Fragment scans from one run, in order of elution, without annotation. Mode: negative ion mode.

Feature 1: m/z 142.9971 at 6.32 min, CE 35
52.996 | 8; 56.994 | 19; 59.012 | 100; 60.992 | 14; 71.012 | 76; 71.049 | 10; 83.012 | 21; 83.048 | 23; 87.007 | 31; 94.979 | 13; 100.984 | 10; 101.059 | 28; 115.002 | 46; 118.040 | 69; 121.960 | 9; 127.002 | 10

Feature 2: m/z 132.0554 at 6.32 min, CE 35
65.013 | 100; 67.029 | 36; 68.994 | 48; 78.062 | 44; 91.029 | 86; 92.024 | 52; 106.039 | 100

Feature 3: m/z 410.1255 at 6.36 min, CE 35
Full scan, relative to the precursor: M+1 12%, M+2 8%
79.956 | 5; 124.006 | 100

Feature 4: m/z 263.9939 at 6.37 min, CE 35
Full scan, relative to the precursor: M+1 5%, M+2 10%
79.956 | 5; 124.006 | 100

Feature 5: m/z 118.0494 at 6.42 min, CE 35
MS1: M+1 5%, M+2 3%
60.992 | 3; 72.008 | 100; 74.023 | 99; 118.049 | 38

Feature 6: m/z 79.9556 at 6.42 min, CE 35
79.956 | 100

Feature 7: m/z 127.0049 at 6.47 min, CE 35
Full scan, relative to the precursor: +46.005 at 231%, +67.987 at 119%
57.033 | 41; 58.992 | 77; 60.907 | 5; 65.013 | 12; 67.017 | 100; 68.994 | 66; 71.012 | 9; 72.992 | 7; 74.023 | 7; 83.012 | 12; 83.049 | 7; 85.028 | 31; 85.065 | 6; 110.073 | 5; 111.007 | 5; 111.044 | 9; 123.891 | 4

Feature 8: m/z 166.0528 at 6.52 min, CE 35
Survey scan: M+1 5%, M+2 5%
68.994 | 1; 79.956 | 39; 80.964 | 3; 166.053 | 100

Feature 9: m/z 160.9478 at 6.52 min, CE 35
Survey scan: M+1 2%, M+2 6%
60.992 | 100; 72.968 | 46; 95.984 | 22; 116.958 | 14

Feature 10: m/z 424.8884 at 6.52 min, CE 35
68.072 | 6; 85.985 | 8; 124.006 | 100; 192.016 | 9

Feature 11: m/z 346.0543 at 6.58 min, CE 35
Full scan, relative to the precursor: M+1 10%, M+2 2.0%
78.958 | 100; 96.968 | 35; 134.046 | 15; 150.979 | 5; 346.054 | 4

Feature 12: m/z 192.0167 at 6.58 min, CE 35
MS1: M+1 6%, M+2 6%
50.985 | 16; 59.012 | 39; 71.012 | 65; 72.992 | 89; 80.037 | 30; 81.040 | 39; 81.044 | 100; 82.043 | 16; 82.048 | 91; 85.028 | 55; 101.023 | 58; 103.002 | 29; 109.059 | 20; 112.026 | 26; 113.023 | 87; 113.030 | 27; 154.958 | 27; 164.857 | 19

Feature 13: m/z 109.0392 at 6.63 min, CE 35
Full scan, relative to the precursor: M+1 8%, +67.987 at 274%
68.013 | 7; 71.012 | 9; 83.012 | 100; 107.089 | 6

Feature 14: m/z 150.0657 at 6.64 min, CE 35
63.961 | 39; 72.007 | 27; 79.956 | 100; 106.979 | 63; 122.036 | 70

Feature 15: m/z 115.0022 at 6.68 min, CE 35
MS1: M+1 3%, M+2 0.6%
59.012 | 5; 87.007 | 100

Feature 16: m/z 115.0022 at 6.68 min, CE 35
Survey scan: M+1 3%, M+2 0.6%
60.992 | 100; 72.008 | 4; 72.968 | 36; 73.028 | 3; 74.023 | 5; 95.984 | 8

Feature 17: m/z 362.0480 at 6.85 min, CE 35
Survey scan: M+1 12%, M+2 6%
87.007 | 8; 116.034 | 100

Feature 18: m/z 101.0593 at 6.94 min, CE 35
59.012 | 26; 63.961 | 31; 71.064 | 29; 71.982 | 28; 72.008 | 100; 74.023 | 85

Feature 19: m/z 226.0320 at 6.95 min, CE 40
72.007 | 67; 73.028 | 37; 78.958 | 82; 90.931 | 31; 112.050 | 100; 127.050 | 40; 145.060 | 47

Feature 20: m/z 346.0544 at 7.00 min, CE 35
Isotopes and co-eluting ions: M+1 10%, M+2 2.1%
78.958 | 100; 96.968 | 36; 134.046 | 15; 150.979 | 5; 346.055 | 4

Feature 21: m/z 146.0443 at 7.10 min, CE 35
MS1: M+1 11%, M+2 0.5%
102.055 | 100; 128.034 | 49; 146.044 | 38

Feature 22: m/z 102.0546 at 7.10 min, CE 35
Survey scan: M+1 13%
72.008 | 100; 74.023 | 100

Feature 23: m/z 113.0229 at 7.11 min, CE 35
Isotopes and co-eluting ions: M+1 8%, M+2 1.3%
59.012 | 16; 71.012 | 53; 71.049 | 46; 73.039 | 11; 78.965 | 5; 86.031 | 16; 87.007 | 100; 87.034 | 19; 87.920 | 7; 97.028 | 8; 105.846 | 8

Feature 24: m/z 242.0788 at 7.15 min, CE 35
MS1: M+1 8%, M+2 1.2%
71.012 | 4; 78.957 | 100; 88.039 | 34; 114.054 | 10; 127.050 | 12; 152.994 | 12; 153.997 | 10; 168.042 | 42; 169.046 | 45; 171.005 | 7

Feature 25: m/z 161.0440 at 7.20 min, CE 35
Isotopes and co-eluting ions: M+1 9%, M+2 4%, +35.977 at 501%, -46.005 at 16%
63.961 | 10; 71.012 | 11; 78.958 | 35; 80.973 | 19; 82.039 | 13; 96.965 | 60; 107.944 | 12; 119.897 | 12; 121.051 | 42; 121.111 | 11; 124.009 | 100

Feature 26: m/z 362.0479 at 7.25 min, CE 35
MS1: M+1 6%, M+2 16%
87.007 | 7; 88.039 | 5; 116.034 | 100; 125.016 | 3; 132.029 | 3

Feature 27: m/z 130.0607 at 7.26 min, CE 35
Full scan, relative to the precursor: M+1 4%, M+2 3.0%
88.039 | 100

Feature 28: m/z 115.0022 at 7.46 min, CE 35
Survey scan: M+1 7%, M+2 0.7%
60.992 | 100; 71.012 | 10; 72.008 | 6; 72.968 | 28; 73.028 | 34; 74.023 | 8; 94.992 | 4; 95.984 | 11; 99.924 | 4

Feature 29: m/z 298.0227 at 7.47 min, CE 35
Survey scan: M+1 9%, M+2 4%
78.958 | 100; 96.968 | 14; 122.984 | 4; 126.002 | 4; 154.010 | 6

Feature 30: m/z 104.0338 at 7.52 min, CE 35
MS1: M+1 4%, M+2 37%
72.008 | 100; 74.023 | 97; 104.034 | 64

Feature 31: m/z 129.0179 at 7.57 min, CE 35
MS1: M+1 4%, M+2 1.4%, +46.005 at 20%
71.012 | 11; 88.039 | 100; 114.018 | 6; 115.002 | 27

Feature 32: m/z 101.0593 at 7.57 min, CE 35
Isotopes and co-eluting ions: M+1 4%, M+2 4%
55.966 | 8; 57.033 | 14; 59.012 | 14; 72.008 | 100; 74.023 | 99; 78.958 | 12; 86.053 | 8

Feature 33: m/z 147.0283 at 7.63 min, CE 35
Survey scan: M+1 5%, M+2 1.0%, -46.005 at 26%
50.427 | 42; 51.886 | 41; 56.087 | 39; 58.188 | 44; 79.956 | 58; 82.509 | 45; 91.232 | 45; 121.028 | 100

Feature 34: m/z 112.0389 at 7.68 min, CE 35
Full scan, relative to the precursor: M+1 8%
68.994 | 46; 69.033 | 8; 70.028 | 9; 71.012 | 100; 72.008 | 28; 85.028 | 20; 94.979 | 5

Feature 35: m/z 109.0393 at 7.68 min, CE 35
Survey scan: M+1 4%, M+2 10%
55.017 | 4; 67.017 | 4; 68.012 | 5; 68.049 | 9; 70.028 | 6; 70.901 | 3; 71.012 | 14; 78.958 | 100; 83.012 | 80; 83.049 | 5

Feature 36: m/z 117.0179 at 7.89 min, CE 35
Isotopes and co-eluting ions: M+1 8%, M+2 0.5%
73.028 | 100; 99.007 | 10; 117.018 | 25

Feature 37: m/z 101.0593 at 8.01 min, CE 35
57.033 | 100; 59.012 | 69; 72.007 | 24; 85.028 | 22

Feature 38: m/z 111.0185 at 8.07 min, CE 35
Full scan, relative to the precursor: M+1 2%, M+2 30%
67.017 | 2; 68.013 | 3; 78.958 | 28; 83.012 | 17; 111.018 | 100

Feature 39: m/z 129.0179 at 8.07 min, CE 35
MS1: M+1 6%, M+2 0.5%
65.013 | 5; 71.012 | 17; 72.008 | 4; 73.028 | 4; 81.044 | 4; 85.028 | 12; 85.999 | 4; 86.031 | 6; 87.007 | 5; 87.043 | 9; 88.039 | 100; 89.013 | 7; 91.029 | 6; 103.029 | 4; 113.023 | 5; 113.034 | 8; 114.018 | 16; 115.002 | 22

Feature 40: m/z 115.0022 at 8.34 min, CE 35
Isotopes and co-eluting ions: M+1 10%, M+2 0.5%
71.012 | 100; 71.049 | 5; 115.002 | 12

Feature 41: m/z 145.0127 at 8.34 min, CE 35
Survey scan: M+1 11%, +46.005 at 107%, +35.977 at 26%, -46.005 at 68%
71.049 | 14; 73.028 | 15; 73.039 | 38; 83.049 | 24; 101.023 | 73; 101.059 | 43; 102.055 | 28; 118.040 | 100; 128.034 | 20; 145.013 | 16

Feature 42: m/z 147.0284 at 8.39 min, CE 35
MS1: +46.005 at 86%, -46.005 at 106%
58.895 | 42; 67.029 | 80; 79.955 | 52; 106.040 | 85; 108.055 | 54; 121.028 | 100; 123.084 | 50

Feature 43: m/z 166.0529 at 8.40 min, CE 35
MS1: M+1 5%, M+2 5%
68.994 | 2; 79.956 | 39; 80.964 | 3; 166.053 | 100

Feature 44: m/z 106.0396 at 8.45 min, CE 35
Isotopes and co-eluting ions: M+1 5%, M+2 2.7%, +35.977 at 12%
60.956 | 1; 64.018 | 10; 65.013 | 20; 69.879 | 1; 79.028 | 1; 106.040 | 100

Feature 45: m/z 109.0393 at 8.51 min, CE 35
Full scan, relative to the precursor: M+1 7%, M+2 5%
60.084 | 36; 68.013 | 58; 78.958 | 94; 83.012 | 100; 83.049 | 57

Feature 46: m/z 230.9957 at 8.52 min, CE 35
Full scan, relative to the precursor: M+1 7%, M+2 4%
96.968 | 3; 107.049 | 14; 151.038 | 100; 230.996 | 18

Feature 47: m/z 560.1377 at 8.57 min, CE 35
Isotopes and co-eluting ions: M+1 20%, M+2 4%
78.958 | 6; 96.008 | 24; 96.958 | 19; 99.055 | 5; 101.023 | 6; 113.034 | 97; 153.065 | 8; 179.045 | 27; 196.071 | 100; 197.055 | 12; 205.071 | 12; 214.082 | 68; 225.006 | 54; 285.028 | 11; 345.048 | 27; 348.128 | 14; 445.110 | 5; 462.172 | 5

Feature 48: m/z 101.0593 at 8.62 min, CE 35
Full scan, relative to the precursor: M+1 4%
56.994 | 8; 60.992 | 5; 71.012 | 2; 73.028 | 1; 101.059 | 100

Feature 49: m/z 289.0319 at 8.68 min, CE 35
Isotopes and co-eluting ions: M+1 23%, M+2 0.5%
78.958 | 19; 96.968 | 100; 138.978 | 5; 199.000 | 4

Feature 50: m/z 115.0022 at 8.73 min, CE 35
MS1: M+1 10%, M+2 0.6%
71.012 | 100; 115.002 | 11

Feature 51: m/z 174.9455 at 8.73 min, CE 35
71.012 | 5; 78.958 | 100; 80.962 | 3; 87.007 | 26; 99.007 | 4; 158.923 | 22

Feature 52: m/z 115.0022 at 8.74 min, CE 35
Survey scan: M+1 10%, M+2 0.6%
52.956 | 5; 59.012 | 24; 60.992 | 29; 71.012 | 56; 71.049 | 8; 72.016 | 44; 72.968 | 10; 72.992 | 8; 73.019 | 59; 73.028 | 100; 74.022 | 10; 87.007 | 9; 89.024 | 7; 90.008 | 11; 94.991 | 15; 95.985 | 7; 99.007 | 16; 99.924 | 33

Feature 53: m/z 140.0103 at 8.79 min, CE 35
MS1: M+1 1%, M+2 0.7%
78.958 | 100; 122.905 | 3; 140.010 | 7

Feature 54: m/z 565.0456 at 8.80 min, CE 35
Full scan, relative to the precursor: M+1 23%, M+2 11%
78.958 | 100; 96.968 | 62; 111.018 | 9; 138.979 | 6; 150.979 | 6; 158.924 | 18; 176.935 | 4; 192.989 | 4; 211.000 | 18; 241.011 | 24; 272.956 | 19; 280.022 | 8; 305.016 | 5; 320.977 | 10; 323.027 | 51; 384.984 | 11

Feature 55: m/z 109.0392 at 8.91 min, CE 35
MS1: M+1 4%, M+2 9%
68.013 | 49; 78.957 | 35; 80.964 | 22; 83.012 | 100; 83.049 | 32; 99.970 | 22

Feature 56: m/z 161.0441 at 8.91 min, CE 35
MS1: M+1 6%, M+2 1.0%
56.994 | 100; 69.886 | 12; 76.095 | 9; 78.957 | 23; 93.976 | 10; 96.965 | 52; 121.051 | 46; 122.966 | 92; 140.977 | 59

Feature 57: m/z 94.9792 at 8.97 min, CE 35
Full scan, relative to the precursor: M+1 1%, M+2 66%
76.969 | 100; 94.979 | 49

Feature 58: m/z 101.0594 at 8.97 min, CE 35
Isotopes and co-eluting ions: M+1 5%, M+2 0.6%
50.166 | 76; 50.168 | 75; 58.562 | 68; 58.600 | 73; 59.012 | 100; 71.345 | 73; 81.755 | 79; 90.896 | 80

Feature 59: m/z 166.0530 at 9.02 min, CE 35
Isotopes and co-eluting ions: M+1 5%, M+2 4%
68.994 | 2; 79.956 | 39; 80.964 | 3; 166.053 | 100

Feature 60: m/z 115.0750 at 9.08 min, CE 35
59.012 | 5; 67.009 | 4; 71.012 | 65; 71.049 | 26; 87.007 | 4; 87.055 | 5; 88.905 | 3; 89.013 | 4; 99.924 | 14; 115.075 | 100

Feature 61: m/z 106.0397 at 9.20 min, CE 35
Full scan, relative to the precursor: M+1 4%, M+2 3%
60.038 | 1; 64.018 | 8; 65.013 | 20; 79.028 | 1; 106.040 | 100

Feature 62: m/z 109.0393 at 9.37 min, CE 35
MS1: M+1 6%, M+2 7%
51.448 | 47; 56.410 | 53; 68.013 | 82; 70.028 | 50; 74.498 | 46; 83.012 | 100; 87.676 | 47

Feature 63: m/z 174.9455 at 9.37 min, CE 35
78.957 | 100; 154.958 | 16; 158.925 | 16; 162.995 | 9

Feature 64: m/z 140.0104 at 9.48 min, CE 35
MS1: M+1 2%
73.028 | 4; 78.958 | 100; 140.010 | 7

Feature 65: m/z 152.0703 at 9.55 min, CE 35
79.956 | 71; 80.964 | 100; 91.968 | 44; 106.979 | 59; 148.041 | 54; 152.070 | 95

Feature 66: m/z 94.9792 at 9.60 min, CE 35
76.969 | 100; 94.979 | 49

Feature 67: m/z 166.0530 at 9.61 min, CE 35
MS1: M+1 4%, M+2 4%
68.994 | 2; 79.956 | 39; 80.964 | 3; 166.053 | 100

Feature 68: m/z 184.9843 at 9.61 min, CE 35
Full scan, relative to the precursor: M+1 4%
78.958 | 86; 96.968 | 100; 184.984 | 6

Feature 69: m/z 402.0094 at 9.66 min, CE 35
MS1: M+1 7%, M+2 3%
78.957 | 100; 96.968 | 5; 110.034 | 12; 158.924 | 48; 272.956 | 9; 345.997 | 3; 363.786 | 3; 383.998 | 6

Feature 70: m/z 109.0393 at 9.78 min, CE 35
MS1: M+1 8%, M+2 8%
56.065 | 55; 58.028 | 50; 68.013 | 85; 83.012 | 100

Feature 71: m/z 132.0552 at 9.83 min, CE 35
65.013 | 14; 67.029 | 4; 71.012 | 37; 72.992 | 13; 80.964 | 8; 84.992 | 4; 87.007 | 4; 89.023 | 10; 91.028 | 9; 92.024 | 6; 106.040 | 10; 107.024 | 6; 115.002 | 100; 115.919 | 73; 116.005 | 5; 116.920 | 9

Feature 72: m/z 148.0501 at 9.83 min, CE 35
67.028 | 53; 106.040 | 100; 121.028 | 75; 122.034 | 57; 139.937 | 38

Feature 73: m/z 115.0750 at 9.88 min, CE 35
59.012 | 5; 71.012 | 34; 71.049 | 24; 87.055 | 5; 99.924 | 10; 115.075 | 100

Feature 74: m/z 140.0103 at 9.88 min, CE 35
73.028 | 12; 78.958 | 100; 140.010 | 6

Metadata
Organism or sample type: Mus musculus
Acquired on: Thermo Q Exactive Orbitrap
Study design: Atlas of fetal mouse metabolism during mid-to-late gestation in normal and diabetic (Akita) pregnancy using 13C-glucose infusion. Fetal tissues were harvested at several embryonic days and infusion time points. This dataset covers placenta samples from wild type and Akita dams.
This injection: genotype: Akita (diabetic dam); material: placenta; method: HILIC, polarity switching, 13C-glucose tracing; chromatography: HILIC; SeQuant ZIC-HILIC (150 x 2.1mm,5um)
Title: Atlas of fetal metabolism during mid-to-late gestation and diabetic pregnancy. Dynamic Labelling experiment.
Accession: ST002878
